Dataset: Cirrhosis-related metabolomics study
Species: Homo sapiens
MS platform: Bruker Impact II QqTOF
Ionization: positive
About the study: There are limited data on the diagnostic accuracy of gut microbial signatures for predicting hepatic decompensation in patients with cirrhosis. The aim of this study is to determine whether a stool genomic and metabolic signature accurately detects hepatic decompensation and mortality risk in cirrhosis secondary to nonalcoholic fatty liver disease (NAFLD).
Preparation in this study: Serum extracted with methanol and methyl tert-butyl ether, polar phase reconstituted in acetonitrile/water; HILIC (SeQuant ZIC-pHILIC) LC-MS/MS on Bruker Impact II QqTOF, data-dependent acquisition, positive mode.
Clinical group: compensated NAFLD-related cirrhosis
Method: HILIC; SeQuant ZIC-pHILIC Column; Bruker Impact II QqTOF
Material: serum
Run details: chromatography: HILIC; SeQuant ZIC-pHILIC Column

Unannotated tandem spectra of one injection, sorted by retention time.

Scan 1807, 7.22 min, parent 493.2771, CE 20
"Product m/z","Abundance"
"184.073","9999"
"104.107","8720"
"478.331","915"
"86.097","537"
"337.274","501"
"155.010","392"
"185.076","326"
"105.111","289"
"417.241","285"
"258.109","268"
"313.272","250"

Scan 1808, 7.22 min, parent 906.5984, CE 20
"Product m/z","Abundance"
"496.339","9999"
"497.344","3064"
"498.350","623"

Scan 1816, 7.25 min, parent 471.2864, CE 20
"Product m/z","Abundance"
"393.240","9999"
"313.274","9413"
"155.010","5156"
"394.244","2187"
"314.277","2118"
"239.237","1537"
"173.022","1150"
"98.984","866"
"109.102","441"
"95.085","425"
"391.221","406"
"395.247","401"
"311.260","351"

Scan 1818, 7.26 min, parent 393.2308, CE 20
"Product m/z","Abundance"
"155.010","9999"

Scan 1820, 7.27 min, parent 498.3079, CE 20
"Product m/z","Abundance"
"496.340","9999"
"184.073","8988"
"104.107","7680"
"185.077","678"
"478.330","607"
"105.111","501"
"86.097","474"
"155.010","287"
"258.110","264"
"419.255","214"
"479.334","201"

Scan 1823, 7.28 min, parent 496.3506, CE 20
"Product m/z","Abundance"
"184.073","9999"
"104.107","8174"
"478.328","791"
"185.076","665"
"105.111","470"
"86.096","418"
"155.010","362"
"337.274","239"
"313.274","237"
"479.335","235"
"419.255","211"
"258.109","206"

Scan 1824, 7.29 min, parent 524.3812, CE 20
"Product m/z","Abundance"
"184.073","9999"
"104.107","9183"
"522.355","3411"
"185.076","768"
"105.111","632"
"506.361","603"
"86.096","396"
"258.108","290"
"507.363","221"
"504.346","213"

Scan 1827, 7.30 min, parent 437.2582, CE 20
"Product m/z","Abundance"
"337.274","9999"
"155.009","9730"
"339.288","8788"

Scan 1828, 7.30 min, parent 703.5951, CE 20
"Product m/z","Abundance"
"184.073","9999"
"701.567","1146"
"185.076","928"
"496.337","607"

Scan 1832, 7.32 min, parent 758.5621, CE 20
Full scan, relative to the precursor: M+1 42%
"Product m/z","Abundance"
"184.072","9999"

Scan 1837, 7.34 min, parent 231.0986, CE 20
"Product m/z","Abundance"
"120.067","9999"

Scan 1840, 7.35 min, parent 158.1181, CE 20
"Product m/z","Abundance"
"158.118","9999"

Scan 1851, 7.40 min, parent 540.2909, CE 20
"Product m/z","Abundance"
"393.240","9999"
"313.272","6762"
"155.011","3117"
"394.244","2455"
"104.107","2209"
"538.419","2189"

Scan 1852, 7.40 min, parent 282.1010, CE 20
"Product m/z","Abundance"
"73.028","9999"
"153.040","8959"
"282.100","8749"
"115.040","7118"
"152.032","5869"

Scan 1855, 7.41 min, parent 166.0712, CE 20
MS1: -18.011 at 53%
"Product m/z","Abundance"
"94.065","9999"

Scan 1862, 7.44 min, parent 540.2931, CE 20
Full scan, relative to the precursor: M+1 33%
"Product m/z","Abundance"
"393.240","9999"
"313.273","8525"
"155.009","4873"
"394.242","3252"
"314.278","2527"
"239.239","2341"
"538.422","2084"
"104.107","1597"
"538.388","1577"

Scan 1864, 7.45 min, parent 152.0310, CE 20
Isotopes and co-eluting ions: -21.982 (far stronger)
"Product m/z","Abundance"
"110.035","9999"

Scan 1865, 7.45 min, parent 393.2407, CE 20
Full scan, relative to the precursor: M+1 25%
"Product m/z","Abundance"
"155.011","9999"
"393.241","2868"

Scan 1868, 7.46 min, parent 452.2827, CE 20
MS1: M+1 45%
"Product m/z","Abundance"
"337.273","9999"
"155.010","7572"
"419.255","5693"
"417.241","5532"
"339.289","5195"
"263.236","3881"
"98.984","2223"
"338.277","2118"
"173.021","2113"
"245.223","1578"
"340.291","1505"
"418.245","1505"
"109.101","1338"
"265.253","1238"
"420.258","1185"
"95.085","1163"
"97.100","903"
"81.070","830"
"341.303","782"
"156.013","666"

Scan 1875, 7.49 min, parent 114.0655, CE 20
"Product m/z","Abundance"
"114.066","9999"

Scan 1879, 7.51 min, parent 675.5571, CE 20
"Product m/z","Abundance"
"184.072","9999"
"675.548","5888"

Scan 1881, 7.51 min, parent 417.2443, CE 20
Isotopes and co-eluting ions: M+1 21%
"Product m/z","Abundance"
"155.010","9999"

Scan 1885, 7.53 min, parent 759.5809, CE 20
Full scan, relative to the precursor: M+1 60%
"Product m/z","Abundance"
"184.073","9999"

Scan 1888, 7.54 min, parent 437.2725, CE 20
"Product m/z","Abundance"
"155.009","9999"
"337.273","8651"
"339.289","7270"

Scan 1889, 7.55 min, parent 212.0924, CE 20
"Product m/z","Abundance"
"212.093","9999"

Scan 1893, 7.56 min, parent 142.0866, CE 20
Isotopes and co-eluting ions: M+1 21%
"Product m/z","Abundance"
"96.081","9999"
"142.087","8632"

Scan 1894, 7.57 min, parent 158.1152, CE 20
"Product m/z","Abundance"
"158.117","9999"

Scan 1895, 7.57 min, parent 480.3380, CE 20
"Product m/z","Abundance"
"104.107","9999"
"480.345","3413"
"184.072","1308"
"86.096","701"
"105.111","503"
"125.000","373"

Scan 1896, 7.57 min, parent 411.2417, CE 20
"Product m/z","Abundance"
"155.010","9999"
"313.275","7455"
"393.237","4309"

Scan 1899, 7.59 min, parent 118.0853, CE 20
"Product m/z","Abundance"
"118.087","9999"
"72.081","6279"
